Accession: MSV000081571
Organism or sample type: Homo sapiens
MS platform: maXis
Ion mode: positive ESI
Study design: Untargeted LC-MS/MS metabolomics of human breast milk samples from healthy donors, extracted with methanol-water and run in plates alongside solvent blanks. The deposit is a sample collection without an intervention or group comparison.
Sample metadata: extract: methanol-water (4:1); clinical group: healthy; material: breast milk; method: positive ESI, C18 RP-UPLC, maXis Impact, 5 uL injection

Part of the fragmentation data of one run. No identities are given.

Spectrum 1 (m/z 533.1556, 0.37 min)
127.0397 | 26
145.0481 | 27
182.0327 | 164
191.0393 | 404
200.0439 | 208
219.0166 | 27
227.0486 | 33
242.0583 | 53
251.0554 | 32
261.0281 | 68
263.0593 | 283
272.0640 | 513
273.0663 | 39
279.0393 | 132
281.0705 | 244
282.0724 | 31
321.0488 | 141
332.0866 | 75
344.0860 | 177
353.0914 | 421
354.0928 | 31
362.0966 | 1000
363.0625 | 46
363.1002 | 113
364.0628 | 24
381.0674 | 78
423.0860 | 29

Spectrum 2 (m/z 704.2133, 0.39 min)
145.0498 | 37
163.0606 | 108
325.1130 | 43
353.0901 | 39
362.0974 | 234
365.1055 | 1000
366.1091 | 69

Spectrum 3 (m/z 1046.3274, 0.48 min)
163.0605 | 73
325.1107 | 49
343.1220 | 71
362.0963 | 1000
363.1008 | 46
364.0956 | 22
365.1048 | 172
533.1562 | 356
533.6593 | 130
534.1550 | 60

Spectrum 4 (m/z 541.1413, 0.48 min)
85.0297 | 73
127.0406 | 71
145.0478 | 238
172.9659 | 67
174.9728 | 152
175.9753 | 85
198.9696 | 91
199.0272 | 73
226.9628 | 80
234.9905 | 121
253.0075 | 66
275.0031 | 71
277.0000 | 1000
278.0049 | 126
278.9958 | 89
289.0525 | 66
289.9979 | 62
295.0117 | 272
299.0191 | 90
301.0153 | 87
301.9980 | 81
319.0302 | 177
321.0330 | 63
322.0064 | 76
325.0257 | 64
337.0212 | 293
338.0266 | 77
349.0113 | 86
357.0861 | 84
365.1086 | 62
371.0886 | 108
379.0297 | 244
397.0427 | 609
398.0491 | 74
409.0392 | 65
454.0648 | 70

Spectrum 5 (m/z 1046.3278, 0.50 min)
163.0603 | 55
325.1145 | 46
343.1205 | 48
360.1530 | 37
362.0969 | 1000
363.1004 | 79
364.0883 | 22
365.1052 | 135
366.1077 | 35
533.1546 | 367
533.6539 | 174
534.1489 | 42

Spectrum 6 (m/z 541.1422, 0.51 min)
91.0379 | 129
115.0517 | 55
146.0562 | 80
163.0669 | 123
185.9505 | 64
186.9666 | 101
198.9662 | 135
199.0217 | 68
200.0215 | 69
200.0464 | 70
210.9688 | 121
216.9774 | 181
242.9808 | 75
261.0378 | 55
271.0538 | 110
275.0011 | 66
275.9930 | 61
277.0015 | 1000
277.9994 | 136
280.0455 | 95
281.0759 | 58
288.9935 | 93
295.0101 | 224
295.0943 | 64
300.9976 | 66
319.0034 | 90
325.1151 | 61
336.0266 | 68
337.0146 | 134
352.0902 | 61
361.0717 | 77
370.0818 | 123
379.0294 | 201
397.0426 | 503
398.0352 | 71
457.0568 | 95

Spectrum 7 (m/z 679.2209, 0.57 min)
264.0713 | 54
337.1050 | 110
362.0992 | 34
365.1055 | 1000
366.1110 | 137
367.1122 | 22
435.1208 | 32

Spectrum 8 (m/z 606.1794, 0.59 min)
182.0335 | 115
191.0385 | 88
217.9964 | 67
247.0451 | 63
251.0705 | 77
251.1252 | 63
255.0581 | 69
261.0194 | 76
262.0334 | 53
262.0917 | 97
264.0658 | 367
272.0649 | 372
275.9961 | 65
277.0088 | 78
283.0966 | 65
305.0990 | 53
321.0475 | 104
329.0390 | 83
338.0984 | 65
344.0914 | 80
345.0997 | 84
353.0853 | 115
355.0977 | 92
358.0087 | 63
362.0960 | 1000
365.1043 | 133
366.0292 | 53
367.1042 | 57
381.0706 | 54
393.0675 | 72
427.0844 | 55
435.1206 | 184
436.1154 | 73

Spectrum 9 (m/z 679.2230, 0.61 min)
222.0726 | 23
274.0798 | 23
277.0192 | 23
321.0517 | 53
321.1812 | 21
337.1064 | 113
338.1035 | 22
341.0592 | 23
347.0952 | 31
353.0906 | 22
362.0969 | 44
365.1061 | 1000
366.1097 | 103
367.1119 | 26
377.0788 | 27
426.1169 | 39
435.1229 | 37
490.0388 | 25
508.6663 | 22

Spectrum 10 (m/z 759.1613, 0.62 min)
168.0707 | 49
170.9738 | 61
179.0339 | 70
203.0269 | 42
204.0893 | 43
242.1074 | 46
261.0277 | 266
263.1057 | 44
279.0377 | 526
280.0523 | 46
321.0499 | 1000
324.0488 | 48
387.0476 | 55
395.1658 | 50
399.0243 | 62
417.0457 | 338
418.0172 | 41
418.0638 | 41
419.0475 | 91
435.0571 | 311
437.0581 | 129
442.1282 | 65
451.0521 | 46
455.0766 | 56
466.8957 | 47
483.1034 | 868
484.1095 | 160
513.1161 | 52
543.1285 | 73
603.1432 | 317
604.1424 | 79
605.1423 | 51

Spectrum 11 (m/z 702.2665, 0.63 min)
91.0403 | 27
97.0285 | 20
127.0371 | 54
145.0491 | 93
163.0595 | 406
164.0654 | 30
200.0426 | 44
263.0605 | 24
272.0632 | 129
279.0386 | 21
281.0712 | 52
321.0499 | 26
325.1118 | 184
326.1187 | 30
343.1255 | 37
344.0921 | 34
353.0923 | 217
354.0982 | 44
362.0975 | 1000
363.0982 | 50
365.1054 | 331

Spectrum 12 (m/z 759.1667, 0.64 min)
159.0038 | 81
219.0142 | 63
261.0325 | 403
262.0247 | 69
274.0950 | 63
279.0396 | 664
280.0497 | 57
281.0744 | 65
297.0466 | 82
321.0508 | 922
322.0540 | 193
333.0468 | 57
337.0239 | 56
342.0019 | 64
348.0190 | 77
353.0906 | 69
362.0995 | 70
365.1028 | 165
366.1501 | 57
381.0738 | 63
393.0717 | 177
417.0449 | 276
419.0529 | 126
435.0588 | 336
436.0602 | 77
437.0468 | 100
438.0630 | 76
441.0876 | 122
483.1005 | 1000
483.1590 | 70
484.1093 | 209
603.1455 | 572
604.1461 | 220
605.1461 | 133
678.0090 | 67
759.1597 | 75

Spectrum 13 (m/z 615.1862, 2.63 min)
279.0935 | 95
301.0746 | 284
333.1598 | 55
337.1039 | 1000
338.1078 | 179
338.9435 | 48
339.1122 | 83
341.8018 | 51
348.9044 | 54
356.8696 | 45
357.9751 | 42
363.0880 | 43
382.3811 | 69
390.9394 | 59
407.0646 | 42
415.9738 | 72
439.9432 | 49
441.7974 | 40
446.8903 | 38
456.9790 | 54
463.0230 | 46
473.9340 | 58
495.0586 | 46
518.9568 | 39
552.9650 | 47
557.1748 | 40
591.6360 | 41
594.2635 | 43

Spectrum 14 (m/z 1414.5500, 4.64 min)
183.1494 | 834
185.1669 | 280
197.1269 | 80
211.1423 | 600
212.1474 | 105
213.1606 | 496
226.1195 | 167
310.2124 | 1000
311.2109 | 85
325.1894 | 81
326.1873 | 134
354.1781 | 425
395.2967 | 200
415.2539 | 98
423.2968 | 452
424.2984 | 98
448.2267 | 122
453.2476 | 447
454.2444 | 81
552.3111 | 268
666.3503 | 137
762.4457 | 157
813.4415 | 86
862.4805 | 105
894.0162 | 90
974.6149 | 136
1143.6388 | 85
1308.7440 | 87
1361.0265 | 149
1361.2556 | 220
1361.5187 | 125
1361.7734 | 94
1362.0004 | 113
1362.2793 | 88
1363.2791 | 85
1414.5459 | 424

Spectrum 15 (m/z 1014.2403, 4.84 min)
136.0721 | 128
183.1480 | 286
199.1817 | 126
205.1166 | 210
211.1419 | 173
226.1199 | 1000
243.1418 | 160
280.1651 | 193
282.1827 | 144
309.1724 | 143
323.1714 | 201
348.7116 | 179
349.1818 | 172
354.1759 | 150
355.2312 | 270
408.2325 | 163
415.2539 | 184
436.2646 | 275
448.2300 | 208
483.2911 | 129
511.2890 | 306
552.3176 | 182
572.3156 | 121
582.3572 | 141
598.3157 | 127
624.3773 | 405
687.8822 | 153
696.3975 | 185
697.3619 | 132
729.4098 | 144
744.0826 | 162
784.4466 | 214
824.4624 | 149
834.5117 | 142
862.4819 | 215
952.5378 | 139

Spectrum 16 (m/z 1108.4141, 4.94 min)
101.0708 | 89
129.0649 | 72
158.9651 | 67
183.1473 | 116
198.1215 | 243
211.1445 | 139
226.1177 | 508
230.1163 | 173
231.0932 | 79
239.1113 | 66
257.1217 | 61
260.1201 | 75
286.1409 | 95
323.1696 | 78
345.1766 | 1000
346.1885 | 170
388.1593 | 80
421.2994 | 64
436.2532 | 185
437.2595 | 138
452.2949 | 66
536.2859 | 61
555.3243 | 132
566.3627 | 102
581.2861 | 83
598.2939 | 146
640.3698 | 114
691.3826 | 86
770.4654 | 73
780.4389 | 132
781.4324 | 219
893.9839 | 91
934.0502 | 61
989.5294 | 64
1008.8054 | 73
1084.3856 | 79

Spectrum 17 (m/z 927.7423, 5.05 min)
110.0723 | 336
115.0856 | 170
129.0984 | 129
138.0516 | 152
169.0988 | 126
183.1121 | 208
183.1497 | 700
184.1524 | 140
200.1389 | 157
204.0835 | 164
211.1137 | 131
211.1444 | 517
212.1479 | 131
213.0902 | 157
217.1310 | 269
226.1197 | 1000
252.1096 | 144
268.1683 | 186
323.1700 | 288
325.1843 | 148
327.1758 | 190
339.1989 | 141
354.1786 | 330
397.2273 | 204
420.2281 | 137
436.2526 | 175
440.2466 | 155
448.2292 | 160
507.2278 | 201
511.2807 | 126
512.2927 | 139
533.3217 | 132
583.8395 | 131
615.3544 | 135
624.3640 | 136
697.3699 | 226

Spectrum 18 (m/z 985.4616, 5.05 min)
101.0720 | 241
115.0876 | 177
183.1478 | 680
197.1291 | 152
198.1224 | 326
211.1425 | 673
217.1340 | 213
226.1181 | 1000
226.1522 | 249
257.1216 | 214
309.1583 | 210
323.1705 | 543
324.1788 | 174
327.1695 | 275
339.2013 | 169
342.1847 | 188
354.1783 | 355
355.1795 | 160
414.2352 | 149
436.2562 | 233
453.2398 | 157
470.2381 | 193
507.2260 | 171
511.2871 | 270
533.3091 | 177
598.3016 | 174
624.3665 | 385
625.3619 | 152
640.3870 | 294
640.8884 | 196
648.4382 | 150
663.3898 | 147
697.3692 | 372
729.4045 | 237
753.4362 | 143
862.4827 | 232

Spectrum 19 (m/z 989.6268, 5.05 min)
115.0869 | 130
183.1490 | 469
198.1255 | 217
211.1453 | 558
226.1181 | 1000
226.1520 | 233
227.1218 | 138
230.1142 | 144
280.1632 | 199
309.1577 | 133
323.1707 | 268
327.1682 | 232
354.1757 | 312
396.2259 | 165
436.2574 | 321
444.2383 | 187
453.2428 | 251
470.2412 | 174
507.2239 | 203
511.2871 | 246
527.3176 | 141
574.8323 | 148
583.8383 | 198
584.3376 | 140
598.3042 | 173
624.3666 | 261
625.3717 | 201
626.3837 | 170
631.3759 | 136
640.3735 | 341
640.8757 | 214
641.3706 | 193
697.3755 | 142
753.4449 | 200
862.4844 | 141
873.5546 | 128

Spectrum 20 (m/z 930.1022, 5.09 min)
110.0721 | 173
115.0876 | 194
120.0798 | 117
129.1009 | 144
181.0965 | 102
183.1485 | 437
185.0927 | 97
198.1235 | 191
202.1202 | 106
205.1176 | 150
211.1417 | 311
217.1316 | 126
226.1194 | 1000
233.1283 | 173
245.1262 | 149
260.1058 | 104
298.1778 | 123
323.1768 | 170
327.1752 | 150
339.1963 | 102
354.1776 | 287
356.1879 | 100
422.2391 | 118
426.2346 | 105
436.2533 | 205
453.2472 | 150
470.2455 | 142
507.2196 | 153
511.2960 | 95
624.3923 | 159
640.3821 | 183
660.8688 | 102
666.3548 | 163
672.3967 | 98
697.3610 | 126
812.4547 | 107

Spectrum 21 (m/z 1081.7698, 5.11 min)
101.0697 | 172
155.1162 | 213
169.1324 | 356
183.1479 | 375
197.1280 | 174
211.1429 | 448
212.1455 | 164
217.1360 | 167
226.1178 | 1000
227.1213 | 207
230.1102 | 160
282.1833 | 157
309.1574 | 247
323.1721 | 310
325.1810 | 178
327.1736 | 233
354.1720 | 257
388.1612 | 157
393.2843 | 154
436.2499 | 329
444.2395 | 167
470.2446 | 222
476.2859 | 184
507.2171 | 165
511.2835 | 262
552.3027 | 167
598.2986 | 253
624.3719 | 304
625.3602 | 209
630.3488 | 160
697.3712 | 305
712.3579 | 166
785.4468 | 168
862.4807 | 223
1059.6277 | 240
1060.6112 | 179

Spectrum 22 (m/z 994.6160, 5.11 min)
101.0719 | 154
110.0714 | 142
181.0998 | 138
183.1477 | 523
197.1292 | 122
198.1224 | 169
211.1426 | 498
217.1326 | 150
226.1177 | 1000
233.1297 | 120
323.1722 | 407
324.2259 | 151
327.1675 | 159
353.1829 | 112
354.1776 | 227
355.1911 | 108
381.7117 | 118
415.2510 | 112
436.2527 | 130
440.2489 | 108
453.2460 | 129
470.2326 | 123
507.2344 | 250
511.2939 | 127
537.2917 | 112
584.3422 | 112
598.3054 | 165
604.3389 | 146
624.3741 | 199
642.3578 | 115
697.3713 | 173
753.4427 | 126
762.4081 | 125
845.4129 | 123
874.5551 | 122
946.5294 | 124

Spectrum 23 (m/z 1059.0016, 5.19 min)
110.0709 | 445
155.1164 | 267
169.0971 | 197
183.1483 | 792
197.1268 | 289
198.1240 | 517
203.1212 | 557
205.1187 | 183
211.1426 | 606
217.1321 | 339
226.1188 | 1000
227.1747 | 233
245.1243 | 227
257.1224 | 191
309.1549 | 216
310.2131 | 191
323.1747 | 398
327.1705 | 219
436.2511 | 299
438.3033 | 217
440.2491 | 247
453.2486 | 192
470.2411 | 244
483.2928 | 182
507.2288 | 254
508.2291 | 215
511.2864 | 235
533.3113 | 208
553.3265 | 184
598.3018 | 210
624.3688 | 191
697.3703 | 188
729.4050 | 189
808.4355 | 189
836.5144 | 305
889.5210 | 185

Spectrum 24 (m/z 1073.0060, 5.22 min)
115.0837 | 158
183.1490 | 370
184.1540 | 122
197.1290 | 153
198.1234 | 271
203.1208 | 154
211.1432 | 355
226.1187 | 1000
226.1538 | 273
282.1837 | 127
298.1782 | 134
309.1598 | 199
323.1695 | 293
327.1651 | 309
339.2010 | 186
354.1756 | 293
426.2359 | 120
436.2499 | 362
438.2475 | 132
452.2800 | 141
470.2392 | 113
507.2098 | 159
511.2814 | 138
535.3242 | 162
583.3196 | 130
596.3764 | 116
598.3037 | 244
624.3779 | 238
625.3651 | 124
640.3672 | 191
640.8861 | 120
697.3584 | 148
862.4772 | 133
905.4870 | 132
947.5477 | 127
1059.6210 | 125

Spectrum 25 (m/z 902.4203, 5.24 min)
101.0695 | 195
155.1178 | 237
169.1334 | 316
183.1489 | 564
197.1271 | 232
198.1249 | 332
200.1371 | 173
203.1214 | 422
205.1202 | 221
211.1447 | 291
212.1429 | 149
217.1330 | 195
226.1187 | 1000
226.1545 | 217
242.1457 | 145
245.1319 | 355
260.1054 | 151
261.1222 | 258
280.1679 | 160
309.1561 | 162
323.1713 | 262
325.1859 | 177
327.1674 | 210
338.1815 | 145
339.1802 | 150
354.1752 | 356
361.2072 | 154
408.2596 | 235
436.2536 | 209
453.2506 | 200
507.2278 | 203
508.2311 | 171
624.3741 | 393
625.3833 | 147
812.4318 | 189
889.5092 | 151

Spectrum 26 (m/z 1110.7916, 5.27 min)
136.0746 | 271
169.0965 | 155
169.1325 | 193
183.1484 | 600
197.1316 | 237
198.1279 | 343
211.1443 | 327
212.1454 | 127
217.1285 | 165
226.1191 | 1000
260.1045 | 136
268.1591 | 229
309.1585 | 183
323.1731 | 184
340.1667 | 164
342.1833 | 142
354.1768 | 225
363.1659 | 149
396.2267 | 155
410.2348 | 254
436.2495 | 248
453.2465 | 147
473.2401 | 190
487.2792 | 128
507.2186 | 133
511.2921 | 184
566.3295 | 127
578.2888 | 142
586.3256 | 132
598.2968 | 146
624.3832 | 232
625.3807 | 136
663.3814 | 167
862.5076 | 126
912.5166 | 141
976.5522 | 139

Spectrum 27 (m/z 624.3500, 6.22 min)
234.0518 | 35
337.2732 | 126
338.2783 | 29
393.9707 | 41
413.9812 | 34
415.9778 | 28
455.9896 | 38
475.9962 | 31
477.9916 | 62
540.0062 | 155
558.0148 | 63
622.0285 | 1000

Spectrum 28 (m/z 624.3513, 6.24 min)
234.0520 | 24
337.2744 | 72
338.2780 | 44
393.9697 | 45
411.9875 | 21
415.9751 | 21
455.9833 | 22
475.9926 | 28
477.9877 | 60
540.0071 | 126
558.0194 | 45
622.0278 | 1000

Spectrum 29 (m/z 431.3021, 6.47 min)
95.0856 | 97
98.9917 | 69
112.0296 | 539
114.0272 | 89
121.0328 | 66
131.0024 | 284
149.0124 | 613
167.0209 | 494
168.0268 | 84
194.1046 | 66
203.1101 | 289
223.0480 | 1000
227.0312 | 72
239.0067 | 76
239.1336 | 161
240.1357 | 109
257.1402 | 244
257.2105 | 118
258.0660 | 70
275.1549 | 981
276.1574 | 250
293.1645 | 290
294.1627 | 122
294.1945 | 190
294.2689 | 67
294.6951 | 219
299.9919 | 65
331.1765 | 603
332.1815 | 181
342.1465 | 96
349.1901 | 549
350.2013 | 179
351.1978 | 82
356.2108 | 66
365.0696 | 67
365.1084 | 62

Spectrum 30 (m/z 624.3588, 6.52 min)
275.1531 | 48
293.1721 | 23
331.1752 | 45
393.9741 | 44
415.9724 | 27
455.9861 | 28
475.9920 | 27
477.9832 | 68
540.0058 | 121
541.0089 | 20
558.0210 | 35
559.0148 | 20
622.0287 | 1000

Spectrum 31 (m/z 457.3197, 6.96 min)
239.1317 | 174
257.1430 | 211
258.1458 | 28
275.1527 | 1000
276.1564 | 125
277.1845 | 51
293.1624 | 440
294.1672 | 59
311.1773 | 36

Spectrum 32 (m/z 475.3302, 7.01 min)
95.0886 | 58
167.0224 | 57
184.0741 | 55
193.0849 | 52
196.9669 | 51
212.9379 | 57
239.1346 | 203
257.1416 | 230
275.1532 | 1000
276.1528 | 60
278.0526 | 66
279.0338 | 78
293.1614 | 516
324.1220 | 49
353.9978 | 58
377.0901 | 62

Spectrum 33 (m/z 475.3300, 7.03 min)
84.9621 | 68
151.0513 | 57
153.0170 | 65
172.8791 | 61
211.8501 | 73
251.0940 | 50
257.0966 | 76
257.1403 | 259
258.1388 | 61
273.1342 | 55
275.0388 | 61
275.1544 | 1000
276.1539 | 112
287.0358 | 54
288.9613 | 67
289.0868 | 58
293.1638 | 423
294.1659 | 75
298.1661 | 62
311.1899 | 99
335.0317 | 70
336.9994 | 60
350.1904 | 62
415.0579 | 67
437.2027 | 61
457.3103 | 70

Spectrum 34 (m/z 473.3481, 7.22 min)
95.0846 | 43
109.1019 | 67
112.0299 | 174
113.0294 | 34
130.9997 | 304
137.1351 | 61
149.0111 | 159
167.0225 | 365
169.0261 | 27
180.1120 | 38
205.0383 | 32
211.2058 | 76
217.1265 | 319
223.0482 | 661
226.1297 | 54
241.0542 | 37
267.1614 | 195
268.1625 | 27
285.1743 | 228
285.2425 | 87
286.1775 | 68
286.2459 | 56
303.1838 | 1000
304.1858 | 108
321.1942 | 172
322.2259 | 433
322.7261 | 156
322.8210 | 31
323.2331 | 41
341.1974 | 58
359.2090 | 415
360.2107 | 84
361.2124 | 53
377.2196 | 296
379.2189 | 27
473.3430 | 26

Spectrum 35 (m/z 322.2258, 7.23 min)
92.0658 | 29
95.0872 | 81
100.9905 | 52
109.1008 | 57
110.1083 | 34
112.0287 | 43
116.9845 | 29
131.0000 | 127
134.9975 | 51
149.0136 | 162
155.0005 | 31
167.0243 | 376
181.0920 | 30
185.0298 | 30
189.0278 | 24
191.0276 | 35
209.0269 | 29
215.0968 | 25
217.1236 | 32
218.1288 | 27
223.0492 | 312
229.2156 | 44
240.0011 | 29
241.0689 | 24
267.1640 | 112
282.3250 | 37
285.1759 | 261
285.2461 | 107
285.3102 | 24
286.1772 | 95
286.2793 | 36
303.1838 | 1000
304.1881 | 117
316.1304 | 28

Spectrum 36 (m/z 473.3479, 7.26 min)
95.0853 | 91
112.0283 | 146
121.0338 | 84
131.0015 | 216
133.0056 | 62
149.0130 | 393
153.0054 | 67
167.0213 | 526
189.1065 | 72
191.0282 | 70
205.0421 | 68
205.1191 | 63
209.0313 | 64
209.0769 | 63
217.1276 | 562
223.0520 | 540
224.0499 | 74
226.1299 | 154
267.1637 | 250
268.1669 | 95
285.1721 | 297
285.2411 | 200
303.1848 | 1000
303.2334 | 60
303.2926 | 84
304.1871 | 243
321.1927 | 250
322.2271 | 718
331.2215 | 90
341.1945 | 80
358.1367 | 66
359.2093 | 636
360.2154 | 216
377.2249 | 458
378.2257 | 69
473.3428 | 285

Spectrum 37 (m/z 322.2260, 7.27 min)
97.1003 | 62
98.9765 | 58
104.0321 | 65
109.1010 | 43
110.1008 | 72
112.0274 | 66
130.9989 | 230
132.1037 | 51
134.9921 | 44
149.0119 | 56
165.0176 | 54
167.0227 | 101
185.0365 | 44
193.1983 | 45
223.0479 | 147
231.0963 | 57
234.1293 | 49
235.1335 | 51
253.0960 | 54
267.1625 | 150
268.2341 | 48
285.1739 | 212
286.1860 | 48
303.1829 | 1000
304.1841 | 160
305.0913 | 69
307.1775 | 44
308.1943 | 47

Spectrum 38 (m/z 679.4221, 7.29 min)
135.0058 | 34
167.0214 | 65
184.0761 | 78
249.1003 | 54
267.1602 | 173
279.0356 | 54
285.1738 | 234
286.1753 | 91
301.1132 | 39
303.1829 | 1000
304.1810 | 68
313.1880 | 54
317.1888 | 50
321.1975 | 179
325.2340 | 33
329.1935 | 35
339.1971 | 32
339.2317 | 37
341.1963 | 238
342.2127 | 58
359.1725 | 34
359.2084 | 570
361.1697 | 34
375.2515 | 148
376.2563 | 39
377.1790 | 83
377.2235 | 45
379.1747 | 38
395.1881 | 88
413.1935 | 50
569.4124 | 147
570.4119 | 46
571.4180 | 34
587.4324 | 40
596.4220 | 33
643.4415 | 87

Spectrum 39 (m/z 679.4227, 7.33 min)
184.0737 | 129
184.9505 | 40
194.1148 | 50
241.9740 | 40
267.1622 | 146
268.1662 | 61
285.1738 | 334
291.2253 | 50
303.1829 | 1000
304.1879 | 79
309.2299 | 48
321.1905 | 81
337.0994 | 72
339.2174 | 62
341.2038 | 244
343.2228 | 42
351.2464 | 80
359.2122 | 261
360.2118 | 52
373.2375 | 40
376.2718 | 57
377.2212 | 151
514.0968 | 41
516.3531 | 56
518.2903 | 40
545.0737 | 41
551.3901 | 65
569.3612 | 56
569.4123 | 201
570.4183 | 70
587.4149 | 48
598.0187 | 40
606.3006 | 42
643.4391 | 74
644.4507 | 44
677.4058 | 60

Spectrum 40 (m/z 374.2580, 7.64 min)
95.0866 | 412
96.0918 | 48
97.0599 | 50
107.0824 | 98
109.0986 | 136
112.9940 | 105
117.0680 | 49
131.0016 | 114
147.1137 | 40
149.0143 | 267
151.1450 | 87
153.1252 | 42
161.1324 | 41
167.0235 | 227
185.0302 | 67
185.1341 | 47
188.9711 | 47
216.9735 | 48
221.0860 | 42
222.8857 | 44
246.2310 | 65
263.2390 | 121
264.2393 | 55
291.1228 | 45
303.1151 | 42
319.1954 | 284
337.2049 | 1000
337.2791 | 122
338.2093 | 316
338.2710 | 69
341.2228 | 48
355.2182 | 214
368.2094 | 56
